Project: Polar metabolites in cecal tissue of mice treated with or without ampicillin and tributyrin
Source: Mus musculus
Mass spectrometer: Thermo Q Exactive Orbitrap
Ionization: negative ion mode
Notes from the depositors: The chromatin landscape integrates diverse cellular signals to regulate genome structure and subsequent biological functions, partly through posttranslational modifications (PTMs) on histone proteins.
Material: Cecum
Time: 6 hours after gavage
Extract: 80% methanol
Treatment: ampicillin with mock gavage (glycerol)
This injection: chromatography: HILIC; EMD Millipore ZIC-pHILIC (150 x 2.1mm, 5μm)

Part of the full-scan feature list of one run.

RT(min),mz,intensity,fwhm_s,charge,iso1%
5.63,522.284,7.9e5,29,-,-
5.63,453.286,5.5e5,72,1,29
5.66,521.006,6.1e6,22,1,17
5.66,571.289,9.4e5,22,1,29
5.75,109.041,8.3e5,15,1,5
5.75,65.014,5.5e5,11,-,-
5.79,514.285,6.4e6,22,1,29
5.81,333.008,1.6e6,15,1,15
5.87,124.991,6.3e6,24,1,2
5.88,765.444,8.3e5,26,1,45
5.90,230.997,1.1e6,11,1,9
5.96,111.020,4.4e7,17,1,4
6.00,631.386,9.1e5,33,1,41
6.00,553.307,6.1e5,22,1,28
6.03,87.045,2.3e6,17,1,5
6.31,795.455,1.5e6,32,1,48
6.34,121.030,2.1e6,21,1,9
6.34,554.328,5.6e5,28,1,32
6.37,57.976,6.0e5,26,-,-
6.40,109.041,8.7e5,40,-,-
6.40,190.054,8.6e5,19,1,14
6.40,132.057,6.7e5,8,1,9
6.40,82.041,5.8e5,41,-,-
6.40,92.026,5.3e5,8,-,-
6.40,145.052,5.2e5,25,-,-
6.46,288.620,5.4e5,17,2,29
6.56,210.008,9.0e5,23,1,6
6.59,530.280,7.0e5,45,1,32
6.62,526.296,1.1e6,30,1,30
6.62,544.307,7.1e5,36,1,30
6.90,133.992,3.0e6,25,1,3
6.97,85.030,1.6e6,38,-,-
7.25,134.047,1.8e7,19,1,6
7.25,312.095,1.2e7,17,1,12
7.25,266.090,2.2e6,17,1,11
7.25,349.002,5.5e5,21,-,-
7.25,533.187,1.8e6,15,1,23
7.25,541.173,9.2e5,15,1,24
7.40,137.036,1.1e6,24,-,-
7.43,112.052,2.4e6,22,1,4
7.50,469.101,8.2e5,64,1,18
7.56,164.986,1.1e6,26,-,-
7.59,269.046,3.8e6,17,1,15
7.62,220.101,5.0e6,17,1,9
7.87,73.030,8.1e5,29,1,5
7.87,110.976,6.9e5,27,-,-
7.90,103.040,9.7e5,27,-,-
8.00,82.954,1.2e6,21,-,-
8.03,111.020,6.8e6,23,1,4
8.03,243.062,5.8e6,19,1,10
8.03,289.068,1.3e6,15,1,13
8.04,443.076,7.3e5,25,1,18
8.04,495.118,5.3e5,15,1,20
8.16,162.023,5.2e5,25,1,6
8.17,676.338,1.6e6,25,1,38
8.26,106.041,4.7e6,23,1,5
8.26,87.009,2.5e6,27,1,4
8.26,107.036,1.1e6,32,1,4
8.26,109.041,6.7e5,74,1,5
8.35,135.031,5.6e6,17,1,5
8.42,592.226,7.1e5,17,1,29
8.44,115.004,1.1e6,59,-,-
8.44,239.077,7.0e5,19,-,-
8.48,253.051,1.9e6,19,1,16
8.66,71.014,5.5e5,121,-,-
8.89,445.078,2.9e6,19,1,22
8.89,677.304,8.9e5,34,2,68
9.11,129.019,4.7e6,177,-,-
9.11,191.020,4.6e6,131,1,7
9.17,164.072,7.1e6,17,1,10
9.17,174.099,1.5e6,15,-,-
9.21,563.162,6.5e5,21,1,27
9.24,59.014,6.7e5,21,-,-
9.30,218.103,1.1e6,23,1,12
9.30,130.051,7.3e5,9,1,6
9.30,88.041,6.4e5,486,-,-
9.40,514.673,5.6e5,24,2,48
9.42,130.087,1.4e7,17,1,7
9.42,166.018,3.3e6,26,-,-
9.45,137.105,1.1e6,17,-,-
9.46,501.666,5.3e5,22,2,47
9.55,296.617,2.3e6,19,2,28
9.55,594.242,4.8e6,19,1,31
9.61,103.040,1.3e6,26,1,4
9.64,267.073,8.0e6,17,1,10
9.64,135.031,8.2e5,17,1,5
9.67,106.041,3.2e6,9,1,5
9.67,107.036,7.8e5,9,-,-
9.80,61.988,5.5e7,43,-,-
9.83,236.005,9.9e5,47,1,7
9.86,254.015,2.4e6,41,1,8
9.99,107.036,7.8e5,6,-,-
10.12,462.192,2.2e6,36,1,21
10.18,160.061,1.2e6,23,1,8
10.21,88.997,5.5e5,8,-,-
10.24,89.024,2.4e8,26,1,3
10.24,187.042,6.1e6,21,1,7
10.27,186.045,1.4e6,23,-,-
10.27,242.078,5.6e5,15,-,-
10.36,106.041,2.7e6,8,-,-
10.36,107.036,7.6e5,8,-,-
10.43,469.123,1.1e6,21,1,21
10.49,199.038,1.1e6,17,1,7
10.49,243.062,6.7e5,15,1,10
10.55,148.044,4.8e6,17,1,6
10.55,203.083,1.7e6,15,1,12
10.55,154.058,8.0e5,17,-,-
10.62,443.193,1.0e6,19,1,24
10.68,151.026,6.0e6,19,1,5
11.03,151.061,2.3e6,17,1,6
11.10,116.072,6.7e6,15,1,5
11.10,114.056,4.0e6,11,1,6
11.10,194.103,3.2e6,10,1,9
11.22,128.010,7.9e6,23,1,3
11.22,152.002,2.0e6,29,1,4
11.22,193.072,8.5e5,17,1,7
11.32,239.077,3.7e6,21,1,9
11.32,163.061,7.8e5,35,1,7
11.32,282.084,6.6e5,15,1,11
11.32,106.041,5.3e5,23,1,5
11.51,142.999,5.3e5,50,1,6
11.55,128.035,1.1e7,15,1,5
11.58,146.082,1.1e6,15,-,-
11.58,308.099,1.0e6,13,1,13
11.61,206.103,1.9e6,17,-,-
11.61,155.010,1.6e6,17,-,-
11.64,367.105,1.2e6,17,1,13
11.64,113.024,6.2e5,21,1,7
11.64,59.014,5.8e5,25,1,3
11.67,71.014,7.7e5,36,1,4
11.77,146.046,3.3e6,15,1,6
11.77,61.988,1.6e6,102,-,-
11.77,158.979,1.0e6,25,1,2
11.77,227.067,5.8e5,175,-,-
11.83,157.037,1.5e6,21,1,4
11.86,119.035,6.1e5,31,1,4
11.90,165.034,5.6e5,19,1,5
11.93,189.040,4.4e6,15,1,7
11.99,124.991,7.7e6,13,1,2
12.03,179.056,2.0e6,19,1,6
12.15,181.072,1.5e7,23,1,7
12.15,371.136,2.7e6,19,1,13
12.15,180.067,1.1e6,15,-,-
12.15,370.140,6.8e5,19,-,-
12.19,322.123,1.6e6,21,1,16
12.19,227.077,1.1e6,23,1,9
12.19,339.110,9.1e5,25,1,13
12.19,75.009,7.6e5,68,1,3
12.31,137.036,7.9e5,17,1,6
12.35,149.045,1.4e7,29,1,5
12.38,112.986,8.7e5,104,-,-
12.51,193.072,5.8e5,16,1,8
12.60,209.067,1.4e6,16,1,8
12.67,152.996,1.3e6,16,1,3
12.93,105.019,1.9e6,17,1,3
12.96,179.056,8.0e6,19,1,6
13.03,559.204,8.9e5,15,1,20
13.05,302.101,1.4e7,17,1,10
13.05,165.040,5.4e6,15,1,6
13.05,242.080,4.1e6,17,1,8
13.11,387.165,8.6e5,15,1,14
13.12,784.150,5.4e5,15,1,31
13.14,209.067,2.9e6,13,1,7
13.17,130.062,1.5e7,17,1,5
13.17,89.044,1.3e6,17,1,14
13.20,88.040,3.7e7,17,1,0
13.20,125.018,6.6e5,17,-,-
13.30,135.030,1.2e7,17,1,5
13.30,106.041,6.1e5,8,-,-
13.33,290.088,2.8e6,13,1,13
13.33,207.051,9.6e5,17,1,6
13.33,236.077,5.7e5,15,1,9
13.39,191.020,3.9e6,59,-,-
13.39,147.030,1.9e6,34,1,6
13.39,287.052,9.4e5,13,1,12
13.39,142.999,5.9e5,15,1,6
13.43,118.051,1.7e7,15,1,4
13.43,74.025,9.4e5,15,1,2
13.43,123.061,6.6e5,15,-,-
13.43,72.009,5.2e5,15,-,-
13.46,163.025,2.6e6,15,1,5
13.46,138.020,1.8e6,19,1,6
13.46,474.183,7.2e5,10,1,19
13.49,103.004,1.6e6,15,1,3
13.49,177.040,1.0e6,15,1,6
13.52,165.040,5.6e6,15,1,6
13.52,383.083,6.6e5,11,1,15
13.53,547.188,1.0e6,13,1,23
13.55,191.056,2.0e7,15,1,8
13.58,80.917,1.4e6,19,-,-
13.58,401.130,1.1e6,15,1,16
13.62,245.043,4.2e6,15,1,7
13.62,154.062,3.1e6,25,1,6
13.62,78.919,1.3e6,19,-,-
13.65,211.001,5.2e5,17,1,5
13.71,323.079,6.2e5,15,1,10
13.81,167.021,6.3e6,11,1,5
13.81,170.833,5.7e6,11,1,4
13.81,168.836,3.6e6,11,-,-
13.81,236.078,1.7e6,11,1,9
13.81,174.829,1.1e6,11,-,-
13.81,111.009,7.3e5,11,1,6
13.81,161.046,7.1e5,29,1,8
13.81,367.105,5.9e5,15,1,11
13.81,377.086,5.8e5,13,1,13
13.84,179.056,3.4e7,13,1,6
13.84,96.970,1.1e7,21,1,1
13.84,117.019,9.6e5,19,-,-
13.84,59.014,8.7e5,15,-,-
13.84,320.092,8.6e5,13,1,15
13.84,71.014,7.1e5,19,-,-
13.87,99.009,1.3e6,19,1,4
13.87,226.012,7.5e5,19,-,-
13.87,80.975,6.6e5,19,-,-
13.87,205.052,5.8e5,13,-,-
13.88,466.124,1.2e6,13,1,16
13.90,226.996,1.1e7,19,1,7
13.90,173.009,2.4e6,19,1,6
13.90,208.986,1.9e6,21,1,7
13.90,142.999,7.9e5,19,1,5
13.93,145.014,2.9e6,19,1,6
13.93,305.045,1.0e6,22,1,11
13.93,391.101,5.9e5,27,1,18
13.96,308.099,7.1e5,13,1,10
14.00,197.808,4.7e6,7,-,-
14.00,195.811,3.3e6,7,-,-
14.00,199.805,2.3e6,7,-,-
14.00,160.842,1.8e6,7,-,-
14.00,162.839,1.6e6,7,-,-
14.00,164.836,5.8e5,7,-,-
14.00,480.140,1.8e6,17,1,17
14.09,499.052,5.6e6,13,1,12
14.09,624.066,2.0e6,13,1,16
14.09,749.081,1.4e6,13,1,19
14.09,543.041,8.4e5,13,1,14
14.09,874.096,6.7e5,20,1,31
14.09,572.080,6.7e5,13,1,19
14.12,124.007,2.8e8,19,1,2
14.12,249.022,1.7e7,15,1,4
14.12,79.957,3.8e6,19,-,-
14.12,125.007,2.0e6,20,-,-
14.12,167.997,1.2e6,19,-,-
14.12,125.004,1.2e6,17,-,-
14.15,145.062,1.1e7,17,1,6
14.15,288.120,9.5e5,13,1,11
14.15,72.993,6.4e5,15,-,-
14.40,165.040,8.3e6,15,1,5
14.40,262.057,7.4e5,30,1,9
14.43,74.025,1.1e6,21,1,3
14.43,226.996,9.1e5,15,1,10
14.44,525.035,9.2e5,13,1,25
14.47,131.046,3.5e6,15,1,4
14.47,191.020,2.9e6,43,1,6
14.47,147.030,2.6e6,21,-,-
14.47,173.009,1.1e6,17,-,-
14.47,165.019,6.6e5,71,1,9
14.47,111.009,5.9e5,11,-,-
14.50,209.030,5.5e5,105,1,8
14.63,462.092,7.2e5,16,1,16
14.63,466.101,5.4e5,13,1,20
14.66,503.069,6.8e5,11,1,18
14.68,195.051,2.0e7,20,1,7
14.68,399.095,4.8e6,13,1,14
14.68,398.099,1.2e6,13,-,-
14.69,664.117,3.8e6,14,1,25
14.71,214.049,1.1e7,16,1,6
14.72,662.102,6.9e6,14,1,25
14.72,540.054,6.3e6,14,1,18
14.77,104.035,7.4e6,18,1,3
14.78,561.112,6.4e5,13,1,18
14.80,346.056,3.6e6,14,1,10
14.80,379.069,3.1e6,24,1,12
14.80,174.088,2.3e6,16,1,6
14.80,131.083,1.1e6,18,1,5
14.80,378.072,8.0e5,24,-,-
14.80,371.083,7.2e5,26,1,12
14.81,766.108,2.0e6,16,1,27
14.81,461.151,1.6e6,16,1,18
14.83,174.017,7.3e5,26,-,-
14.84,522.088,8.3e5,11,1,20
14.89,99.009,8.0e5,27,-,-
14.89,219.015,6.8e5,50,1,11
14.89,375.037,6.2e5,16,1,12
14.89,142.999,6.1e5,24,-,-
14.89,71.014,5.9e5,13,1,4
14.90,653.140,1.2e6,11,1,24
14.92,175.025,6.7e7,18,1,7
14.92,359.043,4.8e6,13,1,13
14.92,115.004,2.3e6,15,1,4
14.92,201.021,1.5e6,16,1,6
14.92,358.046,1.3e6,13,-,-
14.92,351.057,5.9e5,15,1,19
15.02,306.076,5.6e7,17,1,10
15.02,613.161,2.1e6,13,1,26
15.11,399.095,7.5e5,13,1,16
15.17,228.064,3.8e6,17,1,6
15.17,168.043,2.4e6,17,1,4
15.18,441.106,1.3e6,15,1,17
15.20,110.985,2.4e6,9,-,-
15.20,267.072,9.9e5,17,1,12
15.23,78.959,1.6e6,17,-,-
15.23,341.109,7.0e5,18,1,16
15.24,545.153,1.1e6,13,1,20
15.26,257.078,8.5e5,13,1,13
15.27,466.101,6.9e5,13,1,21
15.32,262.057,2.6e6,15,1,10
15.32,158.046,5.2e5,15,1,7
15.33,488.162,8.0e5,13,1,19
15.35,146.046,8.1e7,15,1,6
15.35,128.035,6.7e6,18,1,6
15.35,102.056,2.7e6,15,1,4
15.35,161.046,6.6e5,16,1,7
15.35,152.060,6.4e5,13,-,-
15.35,111.009,5.6e5,7,-,-
15.38,129.019,2.8e6,46,1,6
15.38,188.056,9.5e5,13,1,9
15.38,85.030,6.2e5,48,-,-
15.38,261.073,5.8e5,13,-,-
15.38,57.034,5.2e5,34,-,-
15.41,243.062,1.6e6,13,1,10
15.44,147.030,3.5e6,36,1,6
15.44,87.009,2.0e6,44,1,4
15.44,111.009,5.2e5,9,1,9
15.45,650.215,3.5e6,11,1,27
15.45,628.177,1.3e6,11,1,23
15.45,766.226,5.7e5,14,1,35
15.45,547.112,5.2e5,14,1,21
15.47,207.051,9.2e5,16,1,8
15.50,179.056,1.3e6,20,1,7
15.51,525.035,6.6e5,18,1,23
15.53,225.062,5.6e6,22,-,-
15.53,160.062,5.9e5,16,-,-
15.54,529.158,7.3e5,23,1,20
15.57,549.167,2.1e7,16,1,22
15.57,503.162,9.4e6,16,1,20
15.57,695.189,1.8e6,16,1,28
15.57,713.200,5.6e5,18,1,28
15.60,636.199,7.2e6,14,1,25
15.62,132.030,2.5e7,18,1,4
15.62,88.041,1.6e6,18,1,4
15.62,240.051,8.1e5,14,1,9
15.62,137.041,7.0e5,14,-,-
15.62,115.004,5.2e5,18,1,4
15.65,273.007,5.6e6,18,1,10
15.66,563.183,7.8e5,22,-,-
15.68,174.041,7.6e6,14,1,7
15.75,675.176,1.2e6,11,1,25
15.75,455.085,6.6e5,33,1,18
15.84,171.006,6.1e6,17,1,3
15.84,711.221,5.3e5,20,1,30
15.87,343.020,5.5e5,11,1,7
15.90,173.009,1.0e6,15,1,8
15.90,495.043,1.5e6,11,1,14
15.94,558.065,4.3e6,15,1,18
15.96,323.028,1.7e6,15,1,10
15.96,298.024,6.1e5,20,-,-
15.97,647.065,5.5e5,9,1,23
16.02,426.022,1.1e6,17,1,11
16.06,357.104,1.2e6,18,1,15
16.06,603.159,1.1e6,18,1,23
16.09,224.023,2.7e6,15,-,-
16.15,78.959,1.8e7,14,1,0
16.15,96.970,1.2e7,16,1,0
16.15,120.981,1.1e6,14,-,-
16.15,259.013,9.1e5,28,1,8
16.15,112.040,9.1e5,9,-,-
16.15,421.064,6.8e5,13,1,8
16.15,632.100,1.2e6,13,1,16
16.15,843.136,6.1e5,15,1,22
16.18,210.028,2.0e7,14,1,4
16.18,192.018,3.9e6,14,1,4
16.18,133.014,3.4e6,14,1,4
16.18,606.074,3.5e7,16,1,20
16.24,117.019,1.4e7,16,1,4
16.24,242.997,1.4e6,18,1,10
16.24,73.029,1.2e6,15,1,3
16.24,106.041,6.2e5,9,-,-
16.24,613.140,4.3e6,16,1,23
16.27,243.027,5.2e5,18,1,9
16.30,140.012,5.8e6,22,1,2
16.30,103.004,3.4e6,18,1,3
16.30,112.052,2.6e6,74,1,5
16.30,112.040,1.5e6,17,1,6
16.30,59.014,9.9e5,18,1,3
16.36,711.220,1.2e6,19,1,29
16.39,147.030,3.9e6,17,1,5
16.46,448.113,1.2e6,32,1,17
16.48,193.035,1.6e6,17,1,6
16.55,135.030,1.9e6,98,1,4
16.55,333.059,5.8e5,13,1,10
16.58,229.012,6.5e5,25,1,6
16.65,145.014,6.7e6,15,1,6
16.65,101.025,3.4e6,19,1,5
16.68,254.982,4.0e6,24,1,6
16.71,96.970,3.7e7,22,1,0
16.71,78.959,7.0e6,22,-,-
16.71,194.946,5.9e6,13,1,0
16.71,176.936,3.9e6,13,-,-
16.71,259.022,1.3e6,15,1,7
16.71,292.923,6.8e5,11,-,-
